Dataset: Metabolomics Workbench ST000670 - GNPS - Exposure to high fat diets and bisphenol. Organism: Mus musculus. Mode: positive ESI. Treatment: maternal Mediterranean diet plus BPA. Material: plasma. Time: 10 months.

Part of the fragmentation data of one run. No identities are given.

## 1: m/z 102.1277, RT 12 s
60.042;1.00
60.079;0.18

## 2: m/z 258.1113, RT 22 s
176.066;1.00
204.121;0.84
176.008;0.52
176.037;0.39
204.054;0.33
93.946;0.27
144.099;0.21
136.941;0.14
160.033;0.11
200.069;0.08
162.952;0.07
125.002;0.05

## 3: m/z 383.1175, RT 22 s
136.940;1.00
300.947;0.70
218.943;0.52
284.973;0.44
202.970;0.29
120.966;0.09

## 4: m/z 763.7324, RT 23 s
268.998;1.00
186.994;0.76
292.877;0.73
300.946;0.52
433.005;0.47
218.942;0.41
268.831;0.38
276.901;0.32
432.837;0.30
136.940;0.27
284.974;0.24
382.952;0.23
334.888;0.21
294.877;0.18
433.223;0.17
316.915;0.16
480.916;0.13
398.924;0.13

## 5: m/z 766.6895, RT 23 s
292.877;1.00
570.831;0.65
586.805;0.50
488.832;0.45
316.921;0.45
668.810;0.41
234.918;0.38
308.851;0.38
472.857;0.30
300.947;0.27
269.000;0.27
332.896;0.22
390.857;0.22
294.871;0.21
218.943;0.21
136.940;0.19
763.883;0.18
586.863;0.17

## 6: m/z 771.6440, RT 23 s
292.875;1.00
766.787;0.63
316.920;0.58
668.808;0.47
472.855;0.38
294.873;0.38
570.837;0.37
234.918;0.34
136.941;0.31
594.872;0.30
766.851;0.29
586.805;0.26
496.905;0.25
332.892;0.23
572.837;0.23
488.834;0.21
586.823;0.21
308.853;0.21

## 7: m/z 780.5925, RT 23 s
292.876;1.00
316.920;0.85
600.844;0.64
472.853;0.49
771.821;0.44
398.923;0.43
234.918;0.42
218.943;0.41
300.946;0.39
766.788;0.36
294.875;0.36
136.939;0.36
766.843;0.35
771.752;0.33
570.836;0.33
496.905;0.32
526.743;0.29
682.847;0.29

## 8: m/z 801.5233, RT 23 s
292.875;1.00
316.921;0.82
780.818;0.69
276.903;0.59
480.927;0.55
294.874;0.51
621.897;0.45
496.903;0.44
562.933;0.44
234.917;0.44
472.854;0.41
332.897;0.40
300.947;0.39
136.940;0.38
780.665;0.35
620.890;0.34
456.885;0.31
218.943;0.31

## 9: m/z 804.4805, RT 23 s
316.920;1.00
292.876;0.92
801.864;0.80
801.461;0.65
706.887;0.63
624.895;0.60
294.873;0.60
218.943;0.57
136.941;0.49
234.918;0.47
332.894;0.46
801.928;0.44
780.812;0.43
456.887;0.42
578.905;0.41
526.913;0.41
608.913;0.40
496.899;0.38

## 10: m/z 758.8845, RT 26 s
758.884;1.00
480.925;0.94
578.904;0.88
660.906;0.81
316.920;0.78
562.930;0.73
300.947;0.57
218.943;0.41
496.901;0.39
398.924;0.31
136.940;0.30
464.951;0.27
234.917;0.18
594.878;0.17
382.947;0.13
414.899;0.12
284.971;0.11
676.896;0.10

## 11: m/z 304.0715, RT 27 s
304.071;1.00
138.939;0.73
300.942;0.60
220.944;0.59
218.941;0.52
301.152;0.44
136.937;0.29
221.943;0.26
258.932;0.25
259.940;0.12
259.963;0.12
139.941;0.12
262.983;0.08
269.173;0.04
221.045;0.04
160.900;0.03

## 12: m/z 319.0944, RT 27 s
319.094;1.00
136.940;0.20
218.943;0.18
138.939;0.16
316.922;0.14
220.940;0.08
317.136;0.07
94.930;0.06
274.911;0.05
317.058;0.05
234.917;0.04
236.919;0.04
317.079;0.02
160.902;0.02
256.983;0.02
176.873;0.02
176.932;0.01
303.109;0.01

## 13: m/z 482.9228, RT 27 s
337.105;1.00
319.094;0.56
337.185;0.13
160.903;0.12
176.876;0.10
136.938;0.09
218.943;0.07
138.941;0.07
422.884;0.06
324.907;0.05
318.915;0.04
234.911;0.04
220.945;0.04

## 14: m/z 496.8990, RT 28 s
337.105;1.00
316.920;0.80
136.940;0.74
319.094;0.54
483.140;0.46
483.189;0.42
160.900;0.31
496.904;0.31
483.246;0.29
318.914;0.23
234.916;0.23
337.180;0.21
422.884;0.21
324.906;0.21
332.898;0.21
218.943;0.20
300.940;0.13
398.932;0.13

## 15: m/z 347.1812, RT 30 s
277.084;1.00
347.183;0.62
303.036;0.30
295.015;0.29
294.933;0.13
166.952;0.09
136.939;0.09
295.126;0.07
115.123;0.07
295.234;0.06
277.220;0.06
295.200;0.04
278.182;0.04
277.170;0.04
277.208;0.04

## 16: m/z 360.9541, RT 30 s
347.182;1.00
360.959;0.71
277.084;0.57
347.023;0.51
278.953;0.45
295.014;0.35
347.100;0.17
278.911;0.15
303.029;0.15
347.225;0.12
279.078;0.09
300.859;0.08
136.938;0.07
295.243;0.06
166.950;0.05

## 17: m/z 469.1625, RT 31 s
453.166;1.00
469.160;0.54
463.266;0.33

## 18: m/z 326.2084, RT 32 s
326.210;1.00
261.110;0.92
309.232;0.15
261.132;0.07
188.068;0.05
261.232;0.04

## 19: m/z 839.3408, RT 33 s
453.168;1.00
425.137;0.25
839.341;0.13

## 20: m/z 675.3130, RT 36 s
637.393;1.00
437.193;0.61
502.317;0.22
453.166;0.06

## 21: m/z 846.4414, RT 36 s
415.211;1.00
432.238;0.42
846.441;0.25
119.086;0.11
281.139;0.07

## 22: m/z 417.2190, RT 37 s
119.086;1.00
120.088;0.77
417.217;0.66
121.092;0.18
135.080;0.10
397.199;0.10
136.084;0.06

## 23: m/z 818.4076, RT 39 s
415.211;1.00
432.237;0.51
558.420;0.36
453.166;0.24
387.183;0.21
818.418;0.18
541.393;0.16
119.085;0.15
404.211;0.11
281.138;0.07
135.080;0.06

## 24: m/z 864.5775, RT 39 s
415.211;1.00
432.236;0.43
387.187;0.24
818.430;0.23
453.165;0.20
281.139;0.11
404.208;0.09
558.418;0.08
417.214;0.06
416.214;0.06
119.085;0.04
433.238;0.04

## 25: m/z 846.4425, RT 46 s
415.211;1.00
432.238;0.29
846.442;0.14
119.086;0.10
281.139;0.06

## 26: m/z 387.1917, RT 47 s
331.131;1.00
387.193;0.94
175.015;0.44
370.185;0.40
314.124;0.32
313.121;0.12
275.068;0.10
231.079;0.05
83.050;0.04
227.047;0.04

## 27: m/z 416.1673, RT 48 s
119.086;1.00
120.090;0.59
135.081;0.14
136.084;0.08

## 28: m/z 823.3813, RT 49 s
437.194;1.00
823.376;0.47
616.177;0.37
409.175;0.17
455.168;0.09
557.162;0.08
453.166;0.05
454.170;0.05

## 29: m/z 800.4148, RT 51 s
453.167;1.00
415.211;0.61
369.183;0.31
432.237;0.16
386.209;0.16
800.412;0.12
313.119;0.09
119.085;0.08
281.138;0.04

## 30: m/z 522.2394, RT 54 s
449.148;1.00
393.085;0.38
522.236;0.12
337.023;0.11
260.992;0.05

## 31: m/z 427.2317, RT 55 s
415.210;1.00
281.138;0.14
119.085;0.13
135.081;0.07
133.065;0.07
427.231;0.06
398.206;0.05

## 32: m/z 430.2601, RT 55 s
133.064;1.00
415.211;0.83
251.128;0.45
430.257;0.35
427.143;0.13
427.240;0.11
413.197;0.10
385.203;0.09
88.114;0.08
279.121;0.07
281.138;0.06
398.201;0.04

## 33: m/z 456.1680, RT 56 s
435.158;1.00
456.168;0.70
415.208;0.11
88.113;0.11
59.063;0.06
430.255;0.06
418.217;0.06
156.137;0.06
119.088;0.04
435.247;0.04

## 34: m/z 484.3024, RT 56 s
484.305;1.00
88.114;0.46
456.170;0.40
435.157;0.38
456.275;0.21
456.251;0.08
456.292;0.07
283.179;0.04
456.341;0.03
415.210;0.03
88.077;0.03
467.323;0.03
456.369;0.03
156.137;0.02
251.123;0.02
88.088;0.02
467.370;0.02
100.111;0.02

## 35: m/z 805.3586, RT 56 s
437.193;1.00
484.305;0.23
805.355;0.16
391.188;0.12
407.180;0.11
391.150;0.08
421.200;0.07
456.168;0.06
484.380;0.05
484.265;0.05
435.159;0.04

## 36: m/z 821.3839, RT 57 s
437.192;1.00
407.181;0.57
453.166;0.32
821.387;0.23
805.365;0.09
423.156;0.07
407.127;0.07

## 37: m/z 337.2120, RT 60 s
337.214;1.00
295.158;0.78
133.065;0.26
279.094;0.09
144.090;0.04

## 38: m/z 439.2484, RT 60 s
372.312;1.00
119.086;0.23
261.112;0.09
439.244;0.08
313.239;0.07
133.062;0.04

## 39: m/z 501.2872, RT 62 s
486.297;1.00
501.294;0.82
441.228;0.21
457.327;0.18
119.085;0.17
59.062;0.17
486.363;0.16
419.175;0.15
486.247;0.14
469.267;0.12
457.249;0.11
433.334;0.11
355.207;0.08
445.164;0.07
135.084;0.06
59.073;0.05
415.217;0.04
486.330;0.04

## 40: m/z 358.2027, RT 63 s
321.241;1.00
341.093;0.31
292.985;0.17
358.200;0.14
313.141;0.13
274.975;0.05
152.063;0.05
149.023;0.04

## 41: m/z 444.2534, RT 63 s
119.086;1.00
427.211;0.98
341.091;0.55
321.238;0.49
399.207;0.48
313.143;0.26
292.988;0.25
264.135;0.22
343.133;0.21
358.197;0.16
399.248;0.15
279.126;0.14
265.141;0.12
267.158;0.11
263.130;0.10
358.012;0.10
399.191;0.09
287.094;0.09

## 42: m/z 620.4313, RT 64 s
620.436;1.00
528.408;0.26
603.409;0.16
515.311;0.10
511.385;0.10
371.226;0.05
277.213;0.05
133.087;0.05
528.324;0.04
321.242;0.04
233.189;0.04
491.284;0.03
177.110;0.03
528.376;0.02
229.215;0.01
528.207;0.01
322.240;0.01

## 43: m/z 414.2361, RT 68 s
397.200;1.00
263.127;0.36
119.084;0.20
135.079;0.17
313.117;0.16
133.063;0.13
207.100;0.08
215.143;0.06
386.208;0.05
219.135;0.05
159.080;0.04

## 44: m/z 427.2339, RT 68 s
397.198;1.00
263.126;0.35
207.101;0.13
427.232;0.10
59.062;0.08
414.241;0.06
133.065;0.06
313.119;0.05
135.082;0.05
263.153;0.04

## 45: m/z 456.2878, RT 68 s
397.199;1.00
456.285;0.69
156.137;0.31
263.125;0.25
59.063;0.18
414.262;0.18
427.229;0.16
313.116;0.08
355.903;0.05
427.263;0.04

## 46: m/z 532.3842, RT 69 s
184.072;1.00
520.338;0.93
532.382;0.14
473.206;0.13
502.326;0.05
515.358;0.05
104.107;0.04
124.999;0.04

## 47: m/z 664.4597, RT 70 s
576.411;1.00
664.457;0.68
518.325;0.35
559.391;0.28
520.342;0.27
540.302;0.24
532.276;0.19
582.292;0.18
572.448;0.17
277.217;0.15
572.423;0.14
576.321;0.14
481.237;0.13
572.350;0.11
184.076;0.08
321.249;0.08
259.206;0.07
580.308;0.07

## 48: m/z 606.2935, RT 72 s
590.320;1.00
606.295;1.00
531.247;0.61
547.220;0.22
582.292;0.12
407.254;0.05
523.221;0.05

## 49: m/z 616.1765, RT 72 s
616.177;1.00
606.294;0.48
590.323;0.22
531.248;0.12
547.222;0.12
557.165;0.11
582.296;0.03

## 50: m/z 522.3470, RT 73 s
522.344;1.00
184.073;0.41
478.320;0.26
185.076;0.18
186.077;0.12
337.275;0.07
504.333;0.03
124.999;0.02

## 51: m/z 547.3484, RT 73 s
522.345;1.00
547.347;0.69
184.073;0.55
185.076;0.26
186.077;0.21
478.320;0.11
504.336;0.05

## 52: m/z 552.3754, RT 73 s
547.346;1.00
522.345;0.62
494.322;0.46
184.073;0.32
185.077;0.17
186.079;0.16
478.317;0.08
529.342;0.04

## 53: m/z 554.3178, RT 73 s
547.349;1.00
494.325;0.94
522.346;0.56
184.074;0.34
542.321;0.31
554.311;0.17
552.368;0.10
552.401;0.10
186.078;0.10
503.184;0.08
476.313;0.07
529.341;0.06
385.270;0.06
146.981;0.06
483.249;0.05
211.204;0.05
507.249;0.05

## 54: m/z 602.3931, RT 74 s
544.339;1.00
184.073;0.27
571.347;0.21
602.392;0.09
526.331;0.05

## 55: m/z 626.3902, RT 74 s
544.339;1.00
568.339;0.73
184.073;0.31
626.390;0.08
571.353;0.08
602.392;0.04
602.333;0.04

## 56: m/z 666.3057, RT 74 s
642.308;1.00
666.306;0.50
582.281;0.30
568.339;0.23
544.345;0.23
606.284;0.17
526.261;0.13
343.193;0.13
550.268;0.08
523.209;0.08
642.476;0.07
626.332;0.06
479.185;0.05

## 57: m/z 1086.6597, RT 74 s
1063.669;1.00
1086.656;0.41
544.338;0.12
520.339;0.11

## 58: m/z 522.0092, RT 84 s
184.073;1.00
504.334;0.32
185.076;0.31
104.108;0.18
186.077;0.16
503.331;0.10
520.338;0.07
125.000;0.06
105.110;0.06
502.328;0.05

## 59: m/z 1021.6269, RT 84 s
520.339;1.00
1021.623;0.48
544.339;0.17
522.345;0.11
184.072;0.04

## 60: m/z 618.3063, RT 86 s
184.073;1.00
618.307;0.90
496.339;0.44
558.286;0.15
502.261;0.07
124.999;0.05
478.328;0.05

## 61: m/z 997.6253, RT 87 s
520.339;1.00
776.571;0.85
997.622;0.69
496.339;0.58
591.358;0.10
184.073;0.10

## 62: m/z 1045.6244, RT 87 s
520.340;1.00
544.338;0.83
997.625;0.63
1045.625;0.51
496.339;0.48
776.575;0.11
568.339;0.10
542.323;0.09
184.073;0.08
543.327;0.06
526.350;0.05
558.295;0.04

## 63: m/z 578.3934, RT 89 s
520.338;1.00
570.354;0.59
184.073;0.37
518.320;0.26
578.389;0.11
459.246;0.06
502.327;0.06
552.343;0.04

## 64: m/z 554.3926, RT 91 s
496.339;1.00
184.073;0.66
546.354;0.54
554.389;0.10
528.343;0.09
478.326;0.05

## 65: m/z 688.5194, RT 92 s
688.520;1.00
644.493;0.21
503.305;0.19
459.279;0.05
133.086;0.05
177.111;0.03
671.493;0.02
644.321;0.01
89.060;0.01
221.138;0.01

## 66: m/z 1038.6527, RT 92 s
688.519;1.00
1038.659;0.72
503.305;0.19
518.322;0.14
1013.652;0.11
519.324;0.04
1014.662;0.04
568.337;0.04
543.321;0.04

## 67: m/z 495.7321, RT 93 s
184.073;1.00
478.329;0.29
104.108;0.14
125.000;0.06
313.273;0.05

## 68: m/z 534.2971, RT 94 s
534.294;1.00
475.220;0.19
184.073;0.12
496.338;0.08
104.107;0.03
478.327;0.03
313.272;0.01
124.999;0.01
532.586;0.01

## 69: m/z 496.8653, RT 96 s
184.074;1.00
478.330;0.21
104.108;0.20
479.334;0.14
185.076;0.10
125.000;0.08
313.274;0.05
86.098;0.04

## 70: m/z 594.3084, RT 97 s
594.307;1.00
577.372;0.99
556.440;0.30
371.227;0.09
534.291;0.08
478.260;0.08
104.106;0.06
475.217;0.04

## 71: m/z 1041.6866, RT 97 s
1041.687;1.00
496.340;0.18
991.672;0.18
546.355;0.07
478.329;0.02
184.073;0.02
599.438;0.01

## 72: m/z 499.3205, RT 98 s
478.328;1.00
184.073;0.95
186.077;0.65
481.338;0.61
185.076;0.53
104.107;0.24
187.080;0.20
105.110;0.13
479.333;0.10
124.999;0.08
496.341;0.07
314.278;0.06
419.257;0.06
497.783;0.05
422.270;0.05

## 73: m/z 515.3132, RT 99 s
512.415;1.00
327.201;0.53
104.107;0.16
478.327;0.16
495.389;0.13
499.347;0.13
515.314;0.07
313.273;0.04
177.111;0.04

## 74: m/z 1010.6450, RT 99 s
994.680;1.00
1010.644;0.20
498.344;0.08
497.341;0.07
496.337;0.06
515.311;0.05
991.667;0.05
